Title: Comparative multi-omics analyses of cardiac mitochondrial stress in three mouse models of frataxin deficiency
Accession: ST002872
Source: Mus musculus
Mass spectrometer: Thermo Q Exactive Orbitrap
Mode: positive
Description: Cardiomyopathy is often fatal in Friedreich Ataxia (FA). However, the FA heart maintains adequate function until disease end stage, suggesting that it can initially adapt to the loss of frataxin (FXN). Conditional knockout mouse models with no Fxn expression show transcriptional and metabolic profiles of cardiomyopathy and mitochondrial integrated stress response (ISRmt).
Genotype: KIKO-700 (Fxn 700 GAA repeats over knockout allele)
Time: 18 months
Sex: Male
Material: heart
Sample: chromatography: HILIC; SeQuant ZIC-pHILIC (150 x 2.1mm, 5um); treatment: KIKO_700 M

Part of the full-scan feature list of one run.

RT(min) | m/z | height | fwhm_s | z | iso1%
2.49 | 249.095 | 3.6e4 | 5 | - | -
2.51 | 209.139 | 1.1e5 | 9 | - | -
2.51 | 246.243 | 3.0e4 | 26 | - | -
2.54 | 104.107 | 3.3e5 | 32 | - | -
2.54 | 104.992 | 2.8e5 | 13 | - | -
2.54 | 186.996 | 2.4e5 | 11 | - | -
2.54 | 344.280 | 2.4e5 | 17 | 1 | 23
2.54 | 146.019 | 1.4e5 | 14 | - | -
2.54 | 136.048 | 1.3e5 | 33 | - | -
2.54 | 199.144 | 8.3e4 | 13 | - | -
2.54 | 418.265 | 8.1e4 | 12 | - | -
2.54 | 74.071 | 7.4e4 | 7 | - | -
2.54 | 284.973 | 7.1e4 | 7 | - | -
2.54 | 351.002 | 6.5e4 | 7 | - | -
2.54 | 254.196 | 5.0e4 | 8 | - | -
2.54 | 231.120 | 3.9e4 | 11 | - | -
2.54 | 202.969 | 3.9e4 | 8 | - | -
2.54 | 148.076 | 2.9e4 | 8 | - | -
2.54 | 423.220 | 2.8e4 | 7 | - | -
2.54 | 515.008 | 2.7e4 | 8 | - | -
2.56 | 186.113 | 3.0e5 | 12 | 1 | 10
2.56 | 146.118 | 1.5e5 | 12 | - | -
2.56 | 277.105 | 9.7e4 | 8 | - | -
2.56 | 323.170 | 4.9e4 | 11 | - | -
2.56 | 297.202 | 4.4e4 | 7 | - | -
2.56 | 368.228 | 3.4e4 | 9 | - | -
2.56 | 115.123 | 3.2e4 | 30 | - | -
2.58 | 342.264 | 2.0e5 | 16 | 1 | 19
2.58 | 164.107 | 1.6e5 | 13 | - | -
2.58 | 146.097 | 5.2e4 | 12 | - | -
2.58 | 260.095 | 4.8e4 | 8 | - | -
2.58 | 114.062 | 4.6e4 | 12 | - | -
2.58 | 379.194 | 4.3e4 | 11 | - | -
2.58 | 340.197 | 4.2e4 | 13 | - | -
2.58 | 238.165 | 3.0e4 | 8 | - | -
2.60 | 173.129 | 8.9e4 | 10 | - | -
2.60 | 153.139 | 3.7e4 | 42 | - | -
2.60 | 357.212 | 3.0e4 | 9 | - | -
2.62 | 174.149 | 2.2e5 | 11 | 1 | 9
2.62 | 374.239 | 8.9e4 | 12 | - | -
2.62 | 294.191 | 5.9e4 | 11 | - | -
2.62 | 160.097 | 5.4e4 | 14 | - | -
2.62 | 122.547 | 4.2e4 | 12 | - | -
2.62 | 414.322 | 3.0e4 | 21 | - | -
2.62 | 233.100 | 2.7e4 | 5 | - | -
2.65 | 234.207 | 7.9e4 | 12 | - | -
2.65 | 214.141 | 5.0e4 | 11 | - | -
2.67 | 152.107 | 5.5e4 | 31 | - | -
2.67 | 340.248 | 4.0e4 | 16 | - | -
2.67 | 126.091 | 3.9e4 | 26 | - | -
2.67 | 180.102 | 3.2e4 | 21 | - | -
2.67 | 191.082 | 3.2e4 | 40 | - | -
2.69 | 183.092 | 6.9e4 | 16 | - | -
2.69 | 388.306 | 5.2e4 | 18 | - | -
2.69 | 331.205 | 3.4e4 | 12 | - | -
2.69 | 552.330 | 3.2e4 | 17 | - | -
2.71 | 517.331 | 3.0e4 | 17 | - | -
2.73 | 274.012 | 1.8e5 | 9 | - | -
2.73 | 124.076 | 1.6e5 | 12 | - | -
2.73 | 335.168 | 8.6e4 | 9 | - | -
2.73 | 317.963 | 6.3e4 | 11 | - | -
2.73 | 233.079 | 6.1e4 | 9 | - | -
2.73 | 253.176 | 4.7e4 | 9 | - | -
2.73 | 133.086 | 4.6e4 | 9 | - | -
2.73 | 442.982 | 4.0e4 | 7 | - | -
2.73 | 248.960 | 3.8e4 | 9 | - | -
2.76 | 232.986 | 2.9e5 | 9 | 1 | 6
2.76 | 206.102 | 1.7e5 | 8 | - | -
2.76 | 204.106 | 1.2e5 | 9 | - | -
2.76 | 386.290 | 9.0e4 | 18 | 1 | 26
2.76 | 330.212 | 6.5e4 | 12 | - | -
2.76 | 313.186 | 5.2e4 | 11 | - | -
2.76 | 305.128 | 3.8e4 | 8 | - | -
2.76 | 220.118 | 3.8e4 | 65 | - | -
2.76 | 290.944 | 3.2e4 | 9 | - | -
2.76 | 223.075 | 2.7e4 | 5 | - | -
2.80 | 216.123 | 6.1e4 | 12 | - | -
2.80 | 232.044 | 4.9e4 | 9 | - | -
2.80 | 178.090 | 4.2e4 | 9 | - | -
2.82 | 181.026 | 4.0e5 | 7 | - | -
2.82 | 138.091 | 3.4e5 | 11 | 1 | 7
2.82 | 172.097 | 1.3e5 | 9 | - | -
2.82 | 244.035 | 1.0e5 | 8 | - | -
2.82 | 203.008 | 7.9e4 | 8 | - | -
2.82 | 254.115 | 5.2e4 | 7 | - | -
2.82 | 250.165 | 4.0e4 | 11 | - | -
2.84 | 176.128 | 1.4e5 | 9 | - | -
2.84 | 262.111 | 6.4e4 | 9 | - | -
2.84 | 184.108 | 3.1e4 | 16 | - | -
2.87 | 314.233 | 1.1e5 | 16 | 1 | 22
2.87 | 384.275 | 4.0e4 | 17 | - | -
2.87 | 211.112 | 3.3e4 | 8 | - | -
2.87 | 182.093 | 3.1e4 | 30 | - | -
2.89 | 238.111 | 2.0e5 | 8 | - | -
2.89 | 183.149 | 3.9e4 | 13 | - | -
2.91 | 291.142 | 1.3e5 | 8 | - | -
2.91 | 269.160 | 7.5e4 | 9 | - | -
2.91 | 286.186 | 5.0e4 | 8 | - | -
2.91 | 132.012 | 4.8e4 | 11 | - | -
2.91 | 302.233 | 3.9e4 | 11 | - | -
2.91 | 227.175 | 3.8e4 | 13 | - | -
2.91 | 316.197 | 3.2e4 | 7 | - | -
2.91 | 314.218 | 2.8e4 | 7 | - | -
2.93 | 218.103 | 1.8e5 | 12 | - | -
2.93 | 200.092 | 7.0e4 | 11 | - | -
2.93 | 232.191 | 3.7e4 | 9 | - | -
2.95 | 226.180 | 3.4e5 | 7 | - | -
2.95 | 130.086 | 3.2e5 | 7 | - | -
2.95 | 360.275 | 2.8e5 | 9 | 1 | 23
2.95 | 192.087 | 1.6e5 | 7 | - | -
2.95 | 266.173 | 1.6e5 | 7 | - | -
2.95 | 358.259 | 1.6e5 | 8 | 1 | 16
2.95 | 133.086 | 9.8e4 | 7 | - | -
2.95 | 189.053 | 7.9e4 | 5 | - | -
2.95 | 302.244 | 7.3e4 | 7 | - | -
2.95 | 111.092 | 6.7e4 | 12 | - | -
2.95 | 198.185 | 5.2e4 | 5 | - | -
2.95 | 252.159 | 4.2e4 | 8 | - | -
2.95 | 302.215 | 4.1e4 | 7 | - | -
2.95 | 332.072 | 4.0e4 | 5 | - | -
2.95 | 210.113 | 3.2e4 | 21 | - | -
2.95 | 112.076 | 3.1e4 | 174 | - | -
2.95 | 312.217 | 3.0e4 | 9 | - | -
2.95 | 300.217 | 2.9e4 | 7 | - | -
2.98 | 310.201 | 3.4e5 | 7 | 1 | 15
2.98 | 131.082 | 2.7e5 | 100 | - | -
2.98 | 161.092 | 1.7e5 | 7 | - | -
2.98 | 300.201 | 1.4e5 | 7 | - | -
2.98 | 298.201 | 1.3e5 | 7 | - | -
2.98 | 190.180 | 1.3e5 | 9 | - | -
2.98 | 89.060 | 9.5e4 | 7 | - | -
2.98 | 342.239 | 8.8e4 | 8 | - | -
2.98 | 241.109 | 6.2e4 | 5 | - | -
2.98 | 169.134 | 5.9e4 | 8 | - | -
2.98 | 160.097 | 5.7e4 | 9 | - | -
2.98 | 258.116 | 5.6e4 | 5 | - | -
2.98 | 264.232 | 5.0e4 | 16 | - | -
2.98 | 174.113 | 4.5e4 | 8 | - | -
2.98 | 534.312 | 4.3e4 | 5 | - | -
2.98 | 336.217 | 4.1e4 | 5 | - | -
2.98 | 204.123 | 4.1e4 | 61 | - | -
2.98 | 356.243 | 3.9e4 | 7 | - | -
2.98 | 202.108 | 3.7e4 | 75 | - | -
2.98 | 107.070 | 3.7e4 | 8 | - | -
2.98 | 222.149 | 3.2e4 | 9 | - | -
2.98 | 203.103 | 3.1e4 | 7 | - | -
2.98 | 711.291 | 2.7e4 | 5 | - | -
3.00 | 332.243 | 3.6e5 | 8 | 1 | 20
3.00 | 286.201 | 3.2e5 | 8 | 1 | 15
3.00 | 274.201 | 3.2e5 | 7 | 1 | 15
3.00 | 265.139 | 8.0e4 | 7 | - | -
3.00 | 248.164 | 7.7e4 | 9 | - | -
3.00 | 301.118 | 2.9e4 | 5 | - | -
3.00 | 411.143 | 2.8e4 | 7 | - | -
3.02 | 330.228 | 1.8e5 | 8 | 1 | 19
3.02 | 155.118 | 9.2e4 | 23 | - | -
3.02 | 274.184 | 6.8e4 | 8 | - | -
3.02 | 206.140 | 5.2e4 | 9 | - | -
3.02 | 490.286 | 5.1e4 | 8 | - | -
3.02 | 230.175 | 4.3e4 | 9 | - | -
3.02 | 353.232 | 3.1e4 | 8 | - | -
3.02 | 225.133 | 3.1e4 | 7 | - | -
3.02 | 212.165 | 2.9e4 | 9 | - | -
3.04 | 533.326 | 4.5e4 | 19 | - | -
3.07 | 234.149 | 7.4e4 | 37 | - | -
3.09 | 162.113 | 1.2e5 | 22 | - | -
3.11 | 157.097 | 3.5e4 | 142 | - | -
3.15 | 261.106 | 7.4e4 | 26 | - | -
3.15 | 114.063 | 3.4e4 | 7 | - | -
3.20 | 218.970 | 3.2e4 | 17 | - | -
3.24 | 123.050 | 5.2e4 | 10 | - | -
3.24 | 188.074 | 3.7e4 | 25 | - | -
3.24 | 123.047 | 2.8e4 | 28 | - | -
3.24 | 294.228 | 2.8e4 | 146 | - | -
3.26 | 190.108 | 6.6e4 | 47 | - | -
3.33 | 338.052 | 2.8e5 | 38 | - | -
3.33 | 186.996 | 1.7e5 | 37 | - | -
3.33 | 123.050 | 1.4e5 | 8 | - | -
3.33 | 393.298 | 9.0e4 | 36 | 1 | 24
3.33 | 114.062 | 5.0e4 | 34 | - | -
3.33 | 360.034 | 5.0e4 | 35 | - | -
3.33 | 127.123 | 3.6e4 | 22 | - | -
3.35 | 261.189 | 2.2e5 | 42 | - | -
3.35 | 218.114 | 3.4e4 | 18 | - | -
3.35 | 215.125 | 2.8e4 | 17 | - | -
3.37 | 211.119 | 7.4e4 | 31 | - | -
3.37 | 196.993 | 5.2e4 | 104 | - | -
3.37 | 87.092 | 4.0e4 | 59 | - | -
3.37 | 140.071 | 3.1e4 | 109 | - | -
3.39 | 150.078 | 3.1e4 | 176 | - | -
3.42 | 123.051 | 2.0e5 | 14 | - | -
3.42 | 550.629 | 4.5e4 | 130 | - | -
3.42 | 416.374 | 3.9e4 | 49 | - | -
3.44 | 124.053 | 2.0e5 | 25 | - | -
3.44 | 125.062 | 4.7e4 | 26 | - | -
3.44 | 206.191 | 4.5e4 | 40 | - | -
3.44 | 123.064 | 3.2e4 | 21 | - | -
3.44 | 340.047 | 2.8e4 | 24 | - | -
3.46 | 268.998 | 2.1e5 | 20 | - | -
3.46 | 351.002 | 5.7e4 | 34 | - | -
3.46 | 220.170 | 2.9e4 | 30 | - | -
3.48 | 339.055 | 4.4e4 | 41 | - | -
3.48 | 142.050 | 2.7e4 | 171 | - | -
3.50 | 164.082 | 2.0e5 | 25 | 1 | 10
3.50 | 119.061 | 1.2e5 | 25 | - | -
3.50 | 198.011 | 5.8e4 | 129 | - | -
3.50 | 150.066 | 5.6e4 | 28 | - | -
3.50 | 204.087 | 3.0e4 | 28 | - | -
3.50 | 156.102 | 2.9e4 | 116 | - | -
3.53 | 316.212 | 8.0e4 | 50 | - | -
3.53 | 223.129 | 5.3e4 | 29 | - | -
3.53 | 79.041 | 3.5e4 | 24 | - | -
3.53 | 114.072 | 2.8e4 | 22 | - | -
3.55 | 123.063 | 4.2e4 | 21 | - | -
3.55 | 114.062 | 4.1e4 | 18 | - | -
3.57 | 177.095 | 5.4e4 | 25 | - | -
3.57 | 220.064 | 5.2e4 | 36 | - | -
3.57 | 154.086 | 3.9e4 | 37 | - | -
3.61 | 328.223 | 4.1e4 | 50 | - | -
3.61 | 136.039 | 3.7e4 | 34 | - | -
3.63 | 154.050 | 1.8e5 | 26 | - | -
3.63 | 177.066 | 1.6e5 | 25 | - | -
3.63 | 146.077 | 3.9e4 | 16 | - | -
3.63 | 146.087 | 3.3e4 | 22 | - | -
3.66 | 150.058 | 1.8e5 | 25 | - | -
3.66 | 172.040 | 1.4e5 | 24 | - | -
3.66 | 202.180 | 8.8e4 | 28 | - | -
3.66 | 245.111 | 4.1e4 | 28 | - | -
3.68 | 195.117 | 2.8e4 | 24 | - | -
3.70 | 175.048 | 1.6e5 | 25 | 1 | 8
3.70 | 192.175 | 8.9e4 | 25 | - | -
3.70 | 148.085 | 3.3e4 | 24 | - | -
3.72 | 96.044 | 3.3e5 | 23 | - | -
3.72 | 114.069 | 8.5e4 | 7 | - | -
3.75 | 158.093 | 4.9e4 | 27 | - | -
3.77 | 167.093 | 1.1e5 | 24 | - | -
3.81 | 192.945 | 5.3e4 | 155 | - | -
3.81 | 222.097 | 4.7e4 | 24 | - | -
3.83 | 208.118 | 5.1e4 | 31 | - | -
3.83 | 281.971 | 3.9e4 | 157 | - | -
3.86 | 402.234 | 3.9e4 | 39 | - | -
3.90 | 220.133 | 3.9e5 | 33 | - | -
3.90 | 148.097 | 1.4e5 | 25 | - | -
3.90 | 154.098 | 6.5e4 | 27 | - | -
3.90 | 141.102 | 4.2e4 | 44 | - | -
3.90 | 114.062 | 3.9e4 | 52 | - | -
3.92 | 150.091 | 1.5e5 | 25 | - | -
3.92 | 126.128 | 5.9e4 | 24 | - | -
3.92 | 165.926 | 5.3e4 | 80 | - | -
3.92 | 222.116 | 5.3e4 | 28 | - | -
3.92 | 122.547 | 4.6e4 | 7 | - | -
3.95 | 251.097 | 3.6e4 | 27 | - | -
3.97 | 231.095 | 8.3e4 | 24 | - | -
3.97 | 221.137 | 5.4e4 | 31 | - | -
3.99 | 178.159 | 6.8e4 | 25 | - | -
3.99 | 271.166 | 3.0e4 | 162 | - | -
4.01 | 323.145 | 2.8e4 | 32 | - | -
4.06 | 250.094 | 3.6e5 | 25 | - | -
4.06 | 193.109 | 8.0e4 | 24 | - | -
4.06 | 114.063 | 3.1e4 | 8 | - | -
4.08 | 222.185 | 8.4e4 | 37 | - | -
4.15 | 164.092 | 1.8e5 | 24 | - | -
4.17 | 304.212 | 1.7e5 | 46 | 1 | 17
4.19 | 140.082 | 7.1e4 | 36 | - | -
4.19 | 122.547 | 4.0e4 | 13 | - | -
4.26 | 258.170 | 8.4e4 | 51 | 1 | 17
4.26 | 251.060 | 3.8e4 | 15 | - | -
4.26 | 266.212 | 3.6e4 | 35 | - | -
4.30 | 188.092 | 9.1e4 | 27 | - | -
4.30 | 176.084 | 2.8e4 | 33 | - | -
4.33 | 206.102 | 5.1e4 | 24 | - | -
4.37 | 128.071 | 1.5e5 | 51 | - | -
4.37 | 188.143 | 3.9e4 | 32 | - | -
4.41 | 254.118 | 1.3e5 | 28 | 1 | 20
4.44 | 174.149 | 8.7e4 | 28 | - | -
4.44 | 358.207 | 7.5e4 | 32 | - | -
4.48 | 208.118 | 7.1e4 | 21 | - | -
4.48 | 208.170 | 4.5e4 | 29 | - | -
4.50 | 302.196 | 9.1e4 | 43 | - | -
4.53 | 144.982 | 3.1e5 | 19 | - | -
4.53 | 146.980 | 1.6e5 | 17 | - | -
4.53 | 252.109 | 1.6e5 | 23 | - | -
4.53 | 161.092 | 5.5e4 | 25 | - | -
4.53 | 183.074 | 4.4e4 | 19 | - | -
4.53 | 234.097 | 2.8e4 | 28 | - | -
4.55 | 168.066 | 6.1e4 | 25 | - | -
4.55 | 114.070 | 3.7e4 | 28 | - | -
4.59 | 230.154 | 2.8e4 | 33 | - | -
4.59 | 219.145 | 2.8e4 | 20 | - | -
4.62 | 164.144 | 1.4e5 | 32 | - | -
4.64 | 142.086 | 1.3e5 | 20 | - | -
4.64 | 200.140 | 5.3e4 | 16 | - | -
4.64 | 248.164 | 3.9e4 | 71 | - | -
4.66 | 117.114 | 3.0e4 | 117 | - | -
4.70 | 210.112 | 2.7e4 | 43 | - | -
4.73 | 212.059 | 8.8e4 | 16 | - | -
4.73 | 128.082 | 3.7e4 | 176 | - | -
4.75 | 114.062 | 3.7e4 | 37 | - | -
4.75 | 252.196 | 2.8e4 | 29 | - | -
4.77 | 153.090 | 3.1e4 | 71 | - | -
4.82 | 118.123 | 6.0e4 | 21 | - | -
4.84 | 206.118 | 2.7e5 | 19 | 1 | 7
4.84 | 148.112 | 3.2e4 | 25 | - | -
4.86 | 208.089 | 4.3e4 | 17 | - | -
4.86 | 170.093 | 3.7e4 | 24 | - | -
4.86 | 346.223 | 3.3e4 | 26 | - | -
4.86 | 184.003 | 3.3e4 | 123 | - | -
4.86 | 162.076 | 3.1e4 | 33 | - | -
4.88 | 199.080 | 1.3e5 | 17 | - | -
4.88 | 225.030 | 1.1e5 | 135 | - | -
4.90 | 186.128 | 1.3e5 | 37 | - | -
4.90 | 199.144 | 9.3e4 | 20 | - | -
4.90 | 194.154 | 4.5e4 | 25 | - | -
4.90 | 145.072 | 3.1e4 | 16 | - | -
4.93 | 116.082 | 5.1e4 | 17 | - | -
4.93 | 319.136 | 4.9e4 | 18 | - | -
4.93 | 273.073 | 3.3e4 | 21 | - | -
4.95 | 280.176 | 2.6e5 | 16 | 1 | 14
4.95 | 266.139 | 1.5e5 | 21 | 1 | 16
4.95 | 114.063 | 3.8e4 | 42 | - | -
4.97 | 298.155 | 1.4e5 | 21 | - | -
4.97 | 262.084 | 6.9e4 | 18 | - | -
4.97 | 155.070 | 6.3e4 | 17 | - | -
4.97 | 293.171 | 5.8e4 | 14 | - | -
4.97 | 83.063 | 3.9e4 | 23 | - | -
4.97 | 145.134 | 3.1e4 | 189 | - | -
4.99 | 174.128 | 3.9e5 | 26 | 1 | 15
4.99 | 174.185 | 1.5e5 | 22 | 1 | 13
4.99 | 214.180 | 8.5e4 | 20 | - | -
4.99 | 268.038 | 4.3e4 | 25 | - | -
4.99 | 342.212 | 3.8e4 | 17 | - | -
4.99 | 114.063 | 3.7e4 | 10 | - | -
4.99 | 310.022 | 3.0e4 | 18 | - | -
5.01 | 252.064 | 3.1e5 | 21 | 1 | 10
5.01 | 173.081 | 2.8e5 | 17 | 1 | 9
5.01 | 225.127 | 2.7e5 | 18 | 1 | 11
5.01 | 314.181 | 1.3e5 | 18 | 1 | 15
5.01 | 266.153 | 9.6e4 | 16 | - | -
5.01 | 238.180 | 8.9e4 | 40 | - | -
5.01 | 253.158 | 7.8e4 | 16 | - | -
5.01 | 315.060 | 6.4e4 | 21 | - | -
5.01 | 122.547 | 6.3e4 | 12 | - | -
5.01 | 206.028 | 5.3e4 | 41 | - | -
5.01 | 290.196 | 4.9e4 | 24 | - | -
5.01 | 209.052 | 4.0e4 | 119 | - | -
5.01 | 102.034 | 3.3e4 | 43 | - | -
5.01 | 328.100 | 3.2e4 | 14 | - | -
5.01 | 204.995 | 3.0e4 | 78 | - | -
5.03 | 415.193 | 1.3e5 | 13 | 1 | 23
5.03 | 437.175 | 9.6e4 | 14 | 1 | 24
5.03 | 246.056 | 7.7e4 | 17 | - | -
5.03 | 209.100 | 6.5e4 | 17 | - | -
5.03 | 187.108 | 5.3e4 | 22 | - | -
5.03 | 245.113 | 5.0e4 | 17 | - | -
5.03 | 459.157 | 3.3e4 | 12 | - | -
5.03 | 224.088 | 3.2e4 | 26 | - | -
5.06 | 293.090 | 8.5e4 | 22 | - | -
5.06 | 208.092 | 8.0e4 | 10 | - | -
5.06 | 299.158 | 3.5e4 | 13 | - | -
5.06 | 297.154 | 3.4e4 | 17 | - | -
5.06 | 331.117 | 2.9e4 | 14 | - | -
5.06 | 364.077 | 2.7e4 | 13 | - | -
5.08 | 105.042 | 3.7e5 | 219 | - | -
5.08 | 150.128 | 1.6e5 | 22 | - | -
5.08 | 220.137 | 5.2e4 | 17 | - | -
5.08 | 347.095 | 3.4e4 | 16 | - | -
5.08 | 288.041 | 3.2e4 | 20 | - | -
5.08 | 216.139 | 2.7e4 | 22 | - | -
5.10 | 271.109 | 1.7e5 | 18 | 1 | 15
5.10 | 172.094 | 6.6e4 | 10 | - | -
5.10 | 239.107 | 4.0e4 | 13 | - | -
5.12 | 140.002 | 1.7e5 | 48 | - | -
5.12 | 337.042 | 7.5e4 | 19 | - | -
5.12 | 269.080 | 6.8e4 | 13 | - | -
5.12 | 247.004 | 3.4e4 | 42 | - | -
5.12 | 288.180 | 3.1e4 | 21 | - | -
5.14 | 123.092 | 4.2e4 | 24 | - | -
5.14 | 147.113 | 3.5e4 | 45 | - | -
5.14 | 228.102 | 3.0e4 | 12 | - | -
5.16 | 475.197 | 2.7e5 | 11 | 1 | 25
5.16 | 85.028 | 5.2e4 | 13 | - | -
5.16 | 136.051 | 4.9e4 | 19 | - | -
5.16 | 145.097 | 3.5e4 | 193 | - | -
5.16 | 373.322 | 3.0e4 | 17 | - | -
5.18 | 208.118 | 5.7e4 | 16 | - | -
5.18 | 114.070 | 4.6e4 | 86 | - | -
5.18 | 294.101 | 4.1e4 | 11 | - | -
5.18 | 262.982 | 3.7e4 | 31 | - | -
5.21 | 232.167 | 2.8e5 | 16 | - | -
5.21 | 232.164 | 2.2e5 | 15 | - | -
5.21 | 232.139 | 9.8e4 | 12 | - | -
5.21 | 83.063 | 5.5e4 | 17 | - | -
5.21 | 119.035 | 4.8e4 | 5 | - | -
5.21 | 255.139 | 3.5e4 | 11 | - | -
5.21 | 273.167 | 3.1e4 | 15 | - | -
5.21 | 222.149 | 3.0e4 | 15 | - | -
5.23 | 268.076 | 6.5e4 | 5 | - | -
5.23 | 192.088 | 4.5e4 | 14 | - | -
5.23 | 300.192 | 4.5e4 | 40 | - | -
5.23 | 73.027 | 2.8e4 | 21 | - | -
